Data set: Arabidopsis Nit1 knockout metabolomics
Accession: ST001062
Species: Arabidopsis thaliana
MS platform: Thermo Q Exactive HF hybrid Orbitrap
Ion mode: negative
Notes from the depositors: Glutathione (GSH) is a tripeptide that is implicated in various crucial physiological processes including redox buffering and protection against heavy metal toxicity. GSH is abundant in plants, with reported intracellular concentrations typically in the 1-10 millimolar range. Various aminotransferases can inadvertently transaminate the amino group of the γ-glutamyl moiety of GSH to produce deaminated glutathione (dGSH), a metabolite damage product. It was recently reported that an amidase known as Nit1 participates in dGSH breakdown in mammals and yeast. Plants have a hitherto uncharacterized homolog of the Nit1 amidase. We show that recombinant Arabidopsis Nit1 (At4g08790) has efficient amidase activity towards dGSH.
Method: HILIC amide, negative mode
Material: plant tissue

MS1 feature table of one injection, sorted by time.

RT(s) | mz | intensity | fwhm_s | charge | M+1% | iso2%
404 | 101.0232 | 3.2e5 | 15 | - | - | -
404 | 253.0021 | 2.4e5 | 2 | - | - | -
405 | 203.0821 | 6.6e5 | 2 | 1 | 12 | -
405 | 143.0452 | 3.2e5 | 3 | - | - | -
405 | 287.0442 | 3.5e5 | 3 | 1 | 11 | -
406 | 128.9514 | 3.5e5 | 5 | - | - | -
406 | 248.0330 | 1.8e6 | 2 | 1 | 11 | 6
407 | 739.2109 | 8.5e5 | 2 | 1 | 38 | 11
407 | 378.2037 | 4.8e5 | 3 | 1 | 22 | -
407 | 128.9526 | 7.5e5 | 3 | - | - | -
410 | 61.9870 | 1.8e6 | 3 | - | - | -
410 | 339.1087 | 3.4e5 | 3 | - | - | -
410 | 118.9297 | 2.4e5 | 11 | - | - | -
411 | 128.5566 | 2.3e5 | 4 | - | - | -
411 | 128.9848 | 1.3e6 | 2 | - | - | -
411 | 128.9298 | 4.1e5 | 4 | - | - | -
411 | 128.9673 | 3.6e5 | 7 | - | - | -
412 | 300.8779 | 4.2e5 | 5 | - | - | -
413 | 468.8014 | 4.0e5 | 5 | - | - | -
413 | 632.7289 | 2.3e6 | 5 | 1 | 8 | 46
413 | 716.6907 | 1.1e6 | 5 | 1 | 13 | 57
413 | 478.0885 | 6.2e5 | 3 | 1 | 20 | -
413 | 800.6525 | 5.2e5 | 6 | 1 | 25 | 78
413 | 384.8397 | 5.0e5 | 5 | - | - | -
413 | 552.7637 | 4.1e5 | 5 | - | - | -
413 | 636.7253 | 3.0e5 | 2 | - | - | -
413 | 74.2202 | 3.0e5 | 7 | - | - | -
413 | 562.0501 | 2.9e5 | 3 | - | - | -
414 | 130.0861 | 3.7e5 | 4 | - | - | -
416 | 133.0495 | 3.0e5 | 2 | - | - | -
416 | 160.0607 | 2.3e5 | 4 | - | - | -
416 | 204.0298 | 4.2e5 | 3 | 1 | 11 | -
416 | 505.1359 | 4.1e5 | 3 | 1 | 29 | -
417 | 129.9618 | 2.9e5 | 3 | - | - | -
417 | 385.1144 | 2.4e5 | 3 | 1 | 22 | -
418 | 61.9870 | 2.4e6 | 2 | - | - | -
418 | 220.0469 | 1.6e6 | 2 | 1 | 7 | 8
419 | 169.0400 | 2.4e5 | 3 | 1 | 7 | -
420 | 221.0452 | 3.9e5 | 3 | 1 | 13 | -
420 | 145.9487 | 6.2e5 | 5 | - | - | -
421 | 129.0182 | 5.3e5 | 6 | - | - | -
421 | 101.0232 | 4.1e5 | 4 | - | - | -
421 | 181.0711 | 2.6e5 | 3 | 1 | 6 | -
422 | 219.0144 | 1.2e6 | 11 | 1 | 8 | 2
422 | 277.1195 | 3.7e5 | 3 | 1 | 15 | -
422 | 389.1127 | 2.5e5 | 3 | 1 | 13 | -
423 | 61.9870 | 3.7e6 | 2 | - | - | -
423 | 145.9487 | 8.4e5 | 2 | - | - | -
423 | 130.0862 | 3.1e5 | 1 | - | - | -
423 | 71.0125 | 2.8e5 | 3 | - | - | -
423 | 193.0348 | 2.3e5 | 15 | 1 | 8 | -
423 | 101.0232 | 6.8e5 | 3 | - | - | -
423 | 89.0232 | 6.4e5 | 5 | - | - | -
423 | 266.0884 | 2.1e6 | 8 | 1 | 9 | 2
423 | 119.0339 | 1.5e6 | 8 | 1 | 4 | -
423 | 220.0824 | 1.2e6 | 8 | 1 | 8 | 1
424 | 130.0862 | 1.1e6 | 3 | 1 | 6 | -
424 | 351.1776 | 4.8e5 | 3 | 1 | 15 | 3
424 | 214.0484 | 2.4e5 | 3 | 1 | 13 | 4
425 | 89.0232 | 4.3e5 | 1 | - | - | -
426 | 61.9870 | 3.3e6 | 5 | - | - | -
426 | 100.9324 | 3.5e5 | 2 | - | - | -
427 | 142.9976 | 3.0e6 | 19 | - | - | -
427 | 145.9487 | 9.8e5 | 5 | 1 | 2 | 6
427 | 99.0076 | 7.9e5 | 6 | - | - | -
427 | 101.0232 | 7.1e5 | 4 | - | - | -
427 | 129.0182 | 7.9e5 | 10 | - | - | -
427 | 89.0232 | 7.2e5 | 5 | - | - | -
427 | 330.1197 | 6.1e5 | 5 | 1 | 16 | 5
427 | 129.9747 | 4.7e5 | 5 | - | - | -
427 | 111.0076 | 3.2e5 | 3 | 1 | 6 | -
427 | 145.0132 | 2.3e5 | 13 | - | - | -
428 | 189.0399 | 7.0e5 | 3 | 1 | 8 | -
428 | 138.0186 | 3.1e5 | 1 | - | - | -
429 | 128.9585 | 2.9e6 | 2 | - | - | -
429 | 145.9487 | 8.2e5 | 8 | - | - | -
429 | 341.1091 | 4.7e5 | 3 | 1 | 13 | -
429 | 138.0186 | 1.2e6 | 2 | 1 | 6 | -
429 | 162.9390 | 1.0e6 | 12 | - | - | -
429 | 324.0728 | 4.4e5 | 4 | - | - | -
429 | 238.9712 | 2.9e5 | 3 | 1 | 9 | 10
429 | 221.9807 | 2.8e5 | 3 | 1 | 8 | -
429 | 208.0611 | 2.7e5 | 4 | - | - | -
429 | 94.0286 | 2.5e5 | 3 | - | - | -
430 | 340.1264 | 3.5e5 | 2 | 1 | 14 | -
430 | 216.0511 | 2.7e5 | 3 | 1 | 10 | -
431 | 269.0881 | 6.1e5 | 3 | 1 | 9 | 3
431 | 75.0075 | 2.9e5 | 3 | - | - | -
431 | 113.0232 | 2.3e5 | 4 | - | - | -
432 | 91.0024 | 1.7e6 | 35 | - | - | -
432 | 329.0881 | 2.5e5 | 3 | 1 | 15 | -
433 | 218.0304 | 4.3e5 | 16 | - | - | -
433 | 464.0728 | 7.9e5 | 2 | 1 | 17 | 12
434 | 133.0496 | 3.5e6 | 9 | - | - | -
434 | 89.0232 | 1.4e6 | 4 | - | - | -
434 | 99.0076 | 7.2e5 | 5 | 1 | 5 | -
434 | 100.9324 | 6.9e5 | 7 | - | - | -
434 | 111.0076 | 3.2e5 | 7 | - | - | -
434 | 100.0028 | 2.2e5 | 17 | - | - | -
434 | 129.9747 | 6.6e5 | 7 | - | - | -
434 | 71.0125 | 5.5e5 | 4 | - | - | -
434 | 75.0075 | 4.3e5 | 13 | - | - | -
434 | 87.0075 | 2.5e5 | 11 | - | - | -
437 | 78.9846 | 1.7e6 | 3 | - | - | -
437 | 253.0025 | 6.3e5 | 3 | 1 | 8 | -
437 | 271.0133 | 4.9e5 | 3 | 1 | 9 | -
437 | 63.9611 | 3.9e5 | 2 | - | - | -
437 | 300.0760 | 3.1e5 | 3 | - | - | -
437 | 259.0495 | 3.4e6 | 3 | 1 | 8 | 5
437 | 89.0232 | 2.4e6 | 3 | - | - | -
437 | 155.0089 | 1.6e6 | 3 | 1 | 6 | -
437 | 209.0088 | 1.2e6 | 3 | 1 | 11 | -
437 | 111.0188 | 1.1e6 | 3 | 1 | 4 | -
437 | 101.0232 | 7.8e5 | 6 | - | - | -
438 | 160.0607 | 2.8e6 | 2 | 1 | 7 | -
438 | 328.1075 | 1.4e6 | 3 | 1 | 12 | 4
438 | 148.0428 | 1.3e6 | 2 | - | - | -
438 | 162.9391 | 8.9e5 | 7 | - | - | -
438 | 100.9324 | 8.5e5 | 6 | - | - | -
438 | 158.0450 | 4.8e5 | 25 | - | - | -
438 | 111.0076 | 3.2e5 | 12 | - | - | -
438 | 239.0197 | 2.8e5 | 2 | 1 | 13 | -
438 | 134.0529 | 2.3e5 | 23 | 1 | 18 | -
438 | 116.0342 | 2.2e5 | 2 | - | - | -
438 | 340.1251 | 4.4e5 | 2 | 1 | 14 | -
439 | 89.0232 | 2.5e6 | 2 | - | - | -
440 | 131.0339 | 2.8e5 | 6 | - | - | -
440 | 101.0232 | 8.2e5 | 4 | 1 | 7 | -
441 | 385.1145 | 8.3e5 | 2 | 1 | 16 | -
441 | 299.0847 | 7.1e5 | 2 | 1 | 7 | -
441 | 255.0723 | 4.8e5 | 15 | 1 | 10 | -
441 | 236.0888 | 4.6e5 | 2 | - | - | -
441 | 145.9488 | 3.7e5 | 10 | - | - | -
441 | 565.1783 | 2.3e5 | 2 | 1 | 29 | -
441 | 133.0496 | 3.9e6 | 5 | - | - | -
441 | 146.9650 | 3.5e6 | 9 | - | - | -
441 | 143.0340 | 8.7e5 | 5 | - | - | -
441 | 129.9747 | 8.7e5 | 7 | - | - | -
441 | 87.0075 | 4.7e5 | 7 | - | - | -
442 | 100.9324 | 8.2e5 | 1 | - | - | -
443 | 109.0396 | 2.3e5 | 2 | - | - | -
443 | 100.9324 | 8.8e5 | 5 | - | - | -
443 | 157.0610 | 3.6e5 | 3 | - | - | -
443 | 71.0125 | 1.8e6 | 2 | 1 | 3 | -
443 | 119.0339 | 1.2e6 | 14 | 1 | 5 | -
443 | 315.0725 | 1.1e6 | 3 | 1 | 13 | -
443 | 233.0302 | 3.6e5 | 3 | 1 | 11 | -
444 | 113.0233 | 1.8e6 | 11 | 1 | 6 | -
444 | 225.0614 | 1.7e6 | 11 | 1 | 8 | -
444 | 161.0447 | 1.6e6 | 11 | - | - | -
444 | 101.0232 | 1.1e6 | 6 | - | - | -
444 | 143.0340 | 1.0e6 | 8 | - | - | -
444 | 100.9324 | 9.4e5 | 1 | - | - | -
444 | 131.0339 | 5.4e5 | 4 | 1 | 6 | -
444 | 85.0282 | 4.4e5 | 12 | 1 | 7 | -
444 | 102.9556 | 2.5e5 | 13 | - | - | -
445 | 112.9851 | 2.9e6 | 2 | 1 | 1 | -
445 | 91.0024 | 1.6e6 | 11 | - | - | -
445 | 129.0184 | 8.7e5 | 2 | - | - | -
446 | 307.0497 | 6.7e5 | 3 | 1 | 9 | -
446 | 75.0075 | 2.9e5 | 11 | - | - | -
446 | 71.0125 | 1.6e6 | 6 | - | - | -
447 | 101.0232 | 9.3e5 | 7 | - | - | -
447 | 258.9953 | 2.8e5 | 3 | - | - | -
447 | 315.0725 | 2.6e6 | 3 | 1 | 11 | 2
447 | 91.0025 | 1.5e6 | 3 | - | - | -
447 | 172.0608 | 4.2e5 | 3 | - | - | -
447 | 340.1251 | 3.9e5 | 3 | 1 | 16 | -
449 | 133.0496 | 3.8e6 | 6 | - | - | -
449 | 283.0785 | 1.6e6 | 25 | 1 | 8 | -
449 | 313.1144 | 1.4e6 | 11 | 1 | 13 | 3
449 | 193.0534 | 1.1e6 | 7 | 1 | 7 | 13
449 | 129.9747 | 1.0e6 | 8 | - | - | -
449 | 330.1044 | 5.6e5 | 3 | 1 | 10 | -
449 | 208.9855 | 5.0e5 | 22 | - | - | -
449 | 373.1171 | 4.2e5 | 5 | 1 | 12 | -
449 | 256.0595 | 3.4e5 | 25 | - | - | -
449 | 119.9459 | 2.2e5 | 14 | - | - | -
449 | 358.0995 | 5.6e5 | 3 | - | - | -
449 | 341.1092 | 2.3e5 | 3 | 1 | 17 | -
450 | 299.0775 | 1.0e6 | 4 | 1 | 15 | 3
451 | 112.9852 | 1.7e6 | 2 | - | - | -
451 | 226.9962 | 3.0e6 | 4 | 1 | 7 | 32
451 | 100.9324 | 1.1e6 | 8 | - | - | -
451 | 362.0733 | 6.0e5 | 2 | 1 | 16 | -
451 | 207.0293 | 4.5e5 | 3 | 1 | 13 | 55
451 | 534.0188 | 4.4e5 | 3 | - | - | -
451 | 231.9316 | 4.2e5 | 2 | - | - | -
451 | 144.9225 | 2.9e5 | 24 | - | - | -
451 | 88.9868 | 2.8e5 | 2 | - | - | -
452 | 325.0568 | 9.2e5 | 2 | 1 | 14 | -
452 | 223.0245 | 9.1e5 | 2 | 1 | 11 | -
452 | 249.0616 | 7.9e5 | 11 | 1 | 10 | -
452 | 518.0448 | 6.0e5 | 3 | 1 | 21 | 12
452 | 197.0087 | 5.2e5 | 2 | 1 | 8 | -
452 | 313.0933 | 2.6e5 | 2 | - | - | -
452 | 535.0370 | 2.5e5 | 3 | 1 | 15 | 13
452 | 116.9274 | 2.4e5 | 13 | - | - | -
452 | 236.0047 | 2.0e6 | 6 | - | - | -
452 | 175.0605 | 7.9e5 | 3 | 1 | 10 | -
